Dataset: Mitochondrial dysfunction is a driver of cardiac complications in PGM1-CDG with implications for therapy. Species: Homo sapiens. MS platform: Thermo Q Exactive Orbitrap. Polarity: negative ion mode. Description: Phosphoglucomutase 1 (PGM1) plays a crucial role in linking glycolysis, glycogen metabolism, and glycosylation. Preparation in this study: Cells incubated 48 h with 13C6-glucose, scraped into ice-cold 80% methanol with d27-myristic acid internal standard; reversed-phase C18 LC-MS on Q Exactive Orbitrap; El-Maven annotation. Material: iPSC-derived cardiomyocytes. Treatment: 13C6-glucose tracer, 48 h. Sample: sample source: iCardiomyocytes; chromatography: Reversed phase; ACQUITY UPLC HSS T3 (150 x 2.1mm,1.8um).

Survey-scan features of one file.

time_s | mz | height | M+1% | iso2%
549 | 189.008 | 5.3e5 | - | -
550 | 119.035 | 6.1e6 | 5 | -
550 | 223.032 | 5.2e5 | - | -
551 | 227.960 | 1.3e7 | 6 | 3
551 | 94.039 | 4.7e6 | - | -
551 | 128.033 | 3.0e6 | - | -
551 | 129.032 | 1.8e6 | - | -
551 | 218.067 | 8.7e5 | - | -
551 | 128.020 | 4.9e5 | - | -
552 | 130.042 | 2.8e6 | - | -
552 | 128.032 | 1.5e6 | - | -
552 | 131.045 | 8.0e5 | - | -
552 | 221.077 | 9.4e6 | 7 | -
552 | 128.041 | 5.1e5 | - | -
552 | 241.994 | 4.8e5 | - | -
553 | 228.960 | 1.6e6 | 13 | -
553 | 188.022 | 1.4e6 | - | -
553 | 92.037 | 9.8e5 | - | -
553 | 240.996 | 7.6e5 | - | -
553 | 225.966 | 6.7e5 | - | -
553 | 220.074 | 4.9e5 | - | -
553 | 92.044 | 4.9e5 | - | -
553 | 78.959 | 6.7e6 | - | -
553 | 94.039 | 3.2e6 | - | -
553 | 92.036 | 3.2e6 | - | -
553 | 128.039 | 1.0e6 | - | -
553 | 208.973 | 8.9e5 | - | -
553 | 128.074 | 5.4e5 | - | -
554 | 190.011 | 1.3e7 | - | -
554 | 257.078 | 7.2e6 | - | -
554 | 128.038 | 3.8e6 | - | -
554 | 292.068 | 1.9e6 | - | -
554 | 189.008 | 6.3e5 | - | -
554 | 187.001 | 1.4e6 | 12 | -
554 | 132.049 | 6.4e5 | - | -
554 | 128.042 | 5.9e5 | - | -
554 | 128.040 | 5.3e5 | - | -
555 | 164.012 | 4.6e6 | 7 | -
555 | 128.033 | 3.9e6 | - | -
555 | 129.032 | 2.0e6 | - | -
